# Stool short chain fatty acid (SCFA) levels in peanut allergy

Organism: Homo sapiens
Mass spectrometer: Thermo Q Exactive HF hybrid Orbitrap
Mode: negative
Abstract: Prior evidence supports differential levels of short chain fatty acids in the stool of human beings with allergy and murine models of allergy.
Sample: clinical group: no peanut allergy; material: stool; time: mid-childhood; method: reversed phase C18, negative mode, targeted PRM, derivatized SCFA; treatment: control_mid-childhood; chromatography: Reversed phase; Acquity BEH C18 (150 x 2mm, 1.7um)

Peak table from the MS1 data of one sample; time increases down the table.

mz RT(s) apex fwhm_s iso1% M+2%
304.1165 356 3.8e4 13 - -
281.0893 356 3.8e4 8 - -
272.1155 356 3.6e4 5 - -
251.0898 356 3.6e4 25 - -
332.1115 356 3.2e4 8 - -
182.0881 356 3.2e4 7 - -
241.0498 356 3.2e4 23 - -
295.1057 356 3.0e4 8 - -
214.1095 356 2.6e4 4 - -
318.0958 356 2.4e4 5 - -
251.9951 356 2.3e4 2 - -
154.9415 356 5.3e4 17 - -
171.9570 356 4.0e4 15 - -
172.0716 356 3.8e4 4 - -
338.9796 356 3.3e4 5 - -
169.0246 356 2.8e4 3 - -
213.0705 356 2.8e4 5 - -
320.0657 357 4.0e4 4 - -
220.0612 357 4.0e4 5 - -
454.2578 357 3.2e4 5 - -
163.9073 357 3.0e4 10 - -
320.8864 357 2.5e4 3 - -
182.8961 357 2.4e4 5 - -
187.0813 357 2.2e4 4 - -
371.9011 358 3.6e4 115 - -
216.8300 358 2.1e4 2 - -
308.1002 358 4.7e4 9 - -
296.1001 358 4.3e4 12 - -
355.1275 358 3.9e4 27 - -
296.0902 358 3.8e4 8 - -
249.0741 358 3.5e4 8 - -
233.9845 358 3.3e4 25 - -
343.1274 358 3.2e4 2 - -
193.0362 358 3.2e4 3 - -
283.1056 358 3.1e4 6 - -
174.0246 358 3.1e4 33 - -
236.1151 358 2.9e4 7 - -
264.1005 358 2.8e4 17 - -
308.1267 358 2.8e4 20 - -
229.0577 358 2.8e4 4 - -
320.1002 358 2.5e4 4 - -
304.9140 358 2.7e4 30 - -
290.1010 359 3.2e4 16 - -
333.1319 359 2.6e4 5 - -
182.0928 359 2.3e4 7 - -
194.0930 359 3.8e4 8 - -
401.1709 359 2.8e4 5 - -
188.0653 359 2.8e4 11 - -
238.0580 359 2.6e4 16 - -
186.0435 359 2.5e4 4 - -
199.0467 359 2.2e4 5 - -
194.0758 359 3.6e4 11 - -
251.1051 359 3.0e4 7 - -
170.0119 359 3.0e4 3 - -
243.0736 359 2.4e4 7 - -
231.0631 359 2.3e4 4 - -
307.1059 360 2.2e4 2 - -
307.8562 360 2.1e4 14 - -
263.1040 361 2.3e4 22 - -
191.9301 361 1.9e4 2 - -
249.1105 361 3.3e4 30 - -
303.0849 361 3.0e4 26 - -
228.0624 361 3.0e4 10 - -
197.0464 361 2.8e4 13 - -
156.0769 361 2.8e4 15 - -
212.9825 361 2.7e4 2 - -
295.0951 361 2.6e4 14 - -
169.0246 361 2.5e4 2 - -
257.0894 361 3.3e4 2 - -
181.0360 361 2.7e4 4 - -
193.0362 361 2.2e4 2 - -
205.8667 361 2.5e4 17 - -
180.9574 361 2.3e4 6 - -
260.0902 361 2.1e4 2 - -
268.0843 362 3.7e4 6 - -
172.0715 362 3.3e4 2 - -
230.0782 362 3.0e4 9 - -
326.1009 362 2.9e4 2 - -
224.0575 362 2.6e4 6 - -
215.0778 362 2.5e4 5 - -
196.0358 362 2.4e4 10 - -
322.1163 362 2.4e4 4 - -
317.1368 362 2.3e4 3 - -
231.0525 362 1.7e4 2 - -
318.1321 362 2.4e4 3 - -
212.9825 362 2.3e4 8 - -
225.0780 362 2.2e4 4 - -
217.9616 362 2.1e4 2 - -
156.0486 362 1.8e4 2 - -
208.9338 363 2.6e4 3 - -
163.0272 363 1.8e4 2 - -
246.8863 363 2.2e4 2 - -
221.9025 363 2.0e4 6 - -
262.9118 363 1.5e4 4 - -
281.1005 363 2.1e4 2 - -
199.0468 363 2.0e4 3 - -
335.1112 363 1.9e4 2 - -
304.1165 364 3.4e4 6 - -
320.8864 364 2.4e4 25 - -
187.0386 364 2.3e4 7 - -
229.0577 364 2.2e4 4 - -
172.0716 364 2.1e4 2 - -
232.9347 364 2.0e4 3 - -
237.9301 364 1.9e4 13 - -
191.0762 364 1.8e4 3 - -
162.8382 364 2.0e4 6 - -
171.9331 364 1.8e4 4 - -
208.9328 365 2.5e4 8 - -
294.9534 365 1.9e4 6 - -
358.1273 366 3.3e4 6 - -
172.0716 366 3.1e4 11 - -
184.0510 366 2.9e4 2 - -
306.1210 366 2.8e4 20 - -
326.1010 366 2.7e4 16 - -
260.0901 366 2.7e4 6 - -
236.1151 366 2.6e4 3 - -
195.0671 366 2.6e4 3 - -
297.1217 366 2.6e4 3 - -
337.1171 366 2.5e4 4 - -
327.1213 366 2.4e4 3 - -
323.1375 366 2.3e4 3 - -
351.1326 366 2.3e4 7 - -
151.0140 366 2.3e4 8 - -
333.1318 366 2.2e4 2 - -
206.0931 366 2.2e4 5 - -
251.1150 366 2.1e4 5 - -
296.0901 366 2.0e4 4 - -
186.0436 366 1.9e4 9 - -
401.1319 366 2.5e4 6 - -
183.0403 366 2.2e4 3 - -
191.9301 366 1.9e4 3 - -
183.0769 366 1.8e4 4 - -
261.8510 366 1.7e4 3 - -
187.9282 366 2.5e4 10 - -
322.1162 366 2.0e4 2 - -
216.0624 366 1.9e4 6 - -
229.0577 367 2.1e4 5 - -
217.0919 367 2.6e4 9 - -
154.9178 367 3.1e4 24 - -
365.8838 367 2.7e4 9 - -
152.9245 369 3.2e4 43 - -
152.0014 369 2.1e4 6 - -
279.1002 369 2.1e4 4 - -
175.0273 369 2.0e4 5 - -
268.0844 369 2.5e4 2 - -
262.9119 369 2.1e4 6 - -
224.0576 369 2.0e4 4 - -
243.0736 369 1.9e4 5 - -
180.9574 369 1.9e4 6 - -
245.1044 369 1.8e4 2 - -
218.0336 369 1.7e4 1 - -
228.0988 369 2.4e4 21 - -
232.1202 369 1.7e4 2 - -
238.9315 369 2.3e4 19 - -
316.9480 370 2.8e4 13 - -
352.8538 370 2.8e4 52 - -
172.0706 370 2.4e4 8 - -
208.0625 370 2.0e4 5 - -
255.1100 370 1.8e4 4 - -
191.9306 370 1.7e4 3 - -
251.9952 371 1.9e4 4 - -
323.1376 371 2.1e4 6 - -
246.8864 371 1.7e4 2 - -
193.0362 372 2.4e4 8 - -
199.0468 372 2.2e4 9 - -
187.0812 372 1.9e4 5 - -
170.9435 372 2.7e4 32 - -
294.9534 372 2.3e4 6 - -
226.9946 372 1.9e4 6 - -
191.9313 372 1.8e4 1 - -
162.8926 372 1.7e4 2 - -
216.9368 372 1.6e4 2 - -
183.0403 372 2.5e4 6 - -
266.1162 372 2.5e4 8 - -
358.1273 372 2.1e4 5 - -
277.0095 372 1.8e4 2 - -
205.9373 373 3.7e4 4 - -
209.8334 373 3.1e4 15 - -
236.9264 373 2.5e4 25 - -
160.8412 373 2.3e4 2 - -
162.8382 373 2.3e4 5 - -
187.9282 373 2.0e4 7 - -
208.9341 373 2.5e4 8 - -
230.0782 373 2.3e4 7 - -
261.8511 373 1.9e4 6 - -
221.9026 373 1.8e4 2 - -
233.0871 373 1.9e4 4 - -
196.0358 373 1.9e4 3 - -
172.0714 373 2.6e4 8 - -
191.0762 373 1.9e4 8 - -
202.1094 373 1.9e4 7 - -
174.0302 374 4.2e4 12 - -
279.1001 374 2.6e4 4 - -
195.0671 374 2.5e4 6 - -
259.0839 374 2.4e4 11 - -
218.0568 374 2.2e4 8 - -
160.0144 374 2.2e4 2 - -
294.0847 374 1.9e4 1 - -
311.1011 374 1.7e4 2 - -
228.0523 374 3.0e4 25 - -
174.0503 374 2.3e4 7 - -
197.0579 374 2.3e4 9 - -
243.0736 374 2.2e4 1 - -
156.0308 374 2.0e4 4 - -
171.9571 375 2.2e4 9 - -
321.1220 375 2.2e4 7 - -
182.0928 375 2.1e4 3 - -
254.0686 375 2.0e4 2 - -
217.1091 375 1.7e4 2 - -
237.9302 376 2.0e4 8 - -
322.1059 376 1.8e4 3 - -
221.9026 376 1.8e4 2 - -
226.9946 376 1.6e4 2 - -
266.0784 376 5.2e4 6 - -
197.9226 376 2.5e4 22 - -
233.9535 377 5.5e4 5 - -
353.1472 377 5.0e4 6 - -
296.0902 377 3.2e4 12 - -
318.1322 377 3.0e4 7 - -
320.1113 377 2.6e4 2 - -
306.1111 377 2.5e4 3 - -
195.9766 377 2.5e4 30 - -
290.1009 377 2.5e4 8 - -
322.1163 377 2.5e4 4 - -
267.0736 377 2.4e4 6 - -
300.1104 377 2.4e4 3 - -
341.1118 377 2.4e4 2 - -
200.0228 377 2.3e4 15 - -
181.0360 377 2.3e4 3 - -
199.0469 377 2.2e4 2 - -
358.1273 377 2.1e4 6 - -
225.0550 377 2.0e4 3 - -
236.0676 377 2.0e4 1 - -
206.9723 377 2.6e4 9 - -
208.9338 377 2.6e4 9 - -
365.8838 377 2.4e4 10 - -
191.9307 377 2.2e4 2 - -
248.8870 377 1.8e4 2 - -
225.0780 378 2.5e4 9 - -
218.0569 378 2.2e4 3 - -
198.0414 378 1.8e4 3 - -
187.0812 379 2.6e4 7 - -
183.0768 379 2.1e4 3 - -
156.0308 379 1.9e4 3 - -
179.9356 379 3.6e4 87 - -
205.8668 379 2.1e4 4 - -
354.1324 379 2.0e4 2 - -
232.9349 379 1.9e4 4 - -
174.0506 379 1.8e4 3 - -
230.0783 379 2.2e4 3 - -
171.0768 379 1.9e4 2 - -
362.8757 379 1.8e4 4 - -
231.0631 380 2.1e4 7 - -
288.9367 380 2.0e4 2 - -
163.9074 380 1.8e4 8 - -
344.1111 380 3.3e4 20 - -
154.0137 380 2.4e4 5 - -
156.9746 380 2.2e4 5 - -
294.9535 380 2.3e4 6 - -
182.8960 380 2.2e4 5 - -
162.8382 380 2.2e4 4 - -
221.0870 380 1.9e4 2 - -
243.0735 380 1.9e4 3 - -
180.9574 380 1.8e4 3 - -
277.0944 381 3.1e4 26 - -
172.0711 381 2.9e4 12 - -
307.1059 381 2.8e4 3 - -
294.0847 381 2.6e4 4 - -
183.0403 381 2.5e4 4 - -
182.0928 381 2.1e4 2 - -
187.0386 381 2.0e4 7 - -
244.1203 381 2.4e4 4 - -
160.8412 381 2.2e4 5 - -
163.0254 382 3.4e4 25 - -
224.0576 382 2.9e4 16 - -
195.0599 382 2.4e4 5 - -
341.1117 382 2.4e4 3 - -
323.1375 382 2.2e4 4 - -
217.1092 382 2.1e4 4 - -
353.8962 382 2.1e4 1 - -
245.1043 382 3.1e4 26 - -
150.0300 382 3.1e4 28 - -
333.1319 382 3.1e4 3 - -
195.0671 382 3.0e4 5 - -
232.1202 382 2.4e4 2 - -
311.1264 382 2.3e4 4 - -
205.9659 382 2.1e4 4 - -
198.0415 382 1.9e4 2 - -
215.8682 382 2.5e4 6 - -
238.9315 382 1.9e4 4 - -
263.1041 383 2.3e4 3 - -
168.9886 383 3.0e4 45 - -
186.9289 383 2.4e4 2 - -
232.9349 383 1.9e4 3 - -
307.8561 383 1.7e4 3 - -
212.9789 383 3.7e4 53 - -
355.1276 383 3.6e4 14 - -
187.0812 383 2.6e4 3 - -
152.0014 383 1.8e4 7 - -
217.0919 383 3.3e4 11 - -
273.0744 383 2.6e4 6 - -
233.9845 383 2.2e4 1 - -
174.0246 383 2.2e4 2 - -
202.1094 383 2.2e4 4 - -
151.0140 383 2.2e4 16 - -
215.0338 383 2.1e4 5 - -
205.1091 383 1.9e4 1 - -
197.9226 384 2.3e4 13 - -
205.9374 384 2.5e4 9 - -
183.0403 385 2.3e4 1 - -
306.1211 385 2.8e4 8 - -
157.0246 385 2.3e4 2 - -
191.0762 385 2.0e4 4 - -
174.0301 385 4.8e4 2 - -
260.0901 385 3.2e4 38 - -
268.0843 385 3.1e4 10 - -
172.0713 385 3.0e4 16 - -
255.0735 385 3.0e4 5 - -
265.1056 385 2.9e4 22 - -
197.0464 385 2.9e4 15 - -
178.0251 385 2.9e4 14 - -
199.0834 385 2.8e4 37 - -
188.0673 385 2.8e4 46 - -
326.1010 385 2.8e4 19 - -
249.0741 385 2.8e4 11 - -
321.1219 385 2.7e4 13 - -
225.0781 385 2.7e4 2 - -
251.1150 385 2.6e4 16 - -
210.0629 385 2.6e4 22 - -
322.1162 385 2.6e4 8 - -
322.1060 385 2.5e4 9 - -
306.1111 385 2.5e4 4 - -
208.9340 385 2.5e4 10 - -
290.1262 385 2.5e4 3 - -
174.0497 385 2.4e4 6 - -
244.1203 385 2.3e4 4 - -
249.0894 385 2.3e4 6 - -
255.1100 385 2.2e4 5 - -
294.0846 385 2.1e4 4 - -
323.1110 385 2.0e4 2 - -
184.0510 385 3.6e4 12 - -
295.0950 385 3.6e4 12 - -
208.0625 385 3.4e4 13 - -
294.1211 385 3.3e4 51 - -
198.0414 385 3.3e4 3 - -
281.0893 385 3.1e4 23 - -
218.0568 385 2.9e4 7 - -
279.0848 385 2.9e4 23 - -
185.0675 385 2.9e4 19 - -
259.0839 385 2.8e4 15 - -
156.0309 385 2.7e4 4 - -
250.0845 385 2.6e4 3 - -
236.1151 385 2.6e4 12 - -
170.0119 385 2.3e4 6 - -
173.0655 385 2.1e4 4 - -
353.8962 386 1.7e4 2 - -
238.9316 387 2.3e4 3 - -
174.0301 387 3.8e4 3 - -
197.0579 387 2.7e4 7 - -
187.9282 387 2.1e4 3 - -
278.1260 387 2.1e4 2 - -
156.9746 387 2.0e4 3 - -
215.0337 387 1.9e4 4 - -
316.9480 387 2.6e4 37 - -
237.9301 387 1.8e4 3 - -
257.0682 388 5.0e4 6 - -
294.1288 388 3.3e4 4 - -
365.8838 388 2.2e4 5 - -
154.9178 389 2.8e4 23 - -
236.9264 389 2.4e4 4 - -
287.0788 389 3.9e4 5 - -
241.0730 389 2.9e4 3 - -
291.1105 389 2.7e4 8 - -
323.1376 389 2.4e4 9 - -
257.9582 389 2.3e4 2 - -
215.0775 389 2.3e4 2 - -
187.0386 389 2.2e4 2 - -
300.1104 389 2.1e4 3 - -
180.9574 389 2.0e4 8 - -
152.0014 389 1.9e4 3 - -
174.0299 389 3.1e4 1 - -
244.1203 389 2.9e4 4 - -
217.0919 389 2.6e4 8 - -
290.1010 389 2.5e4 13 - -
243.0736 389 2.4e4 3 - -
183.0402 389 2.4e4 3 - -
311.1011 389 2.1e4 3 - -
217.0496 389 2.0e4 2 - -
290.1260 389 2.0e4 3 - -
174.0246 389 2.6e4 15 - -
346.1271 389 2.4e4 5 - -
180.0884 389 2.3e4 3 - -
170.0715 389 2.2e4 2 - -
304.9140 390 2.3e4 11 - -
306.1110 390 2.3e4 3 - -
278.1160 390 1.8e4 2 - -
215.8681 390 2.5e4 6 - -
362.8757 390 1.8e4 3 - -
205.9373 391 3.3e4 10 - -
227.8941 391 3.6e4 103 - -
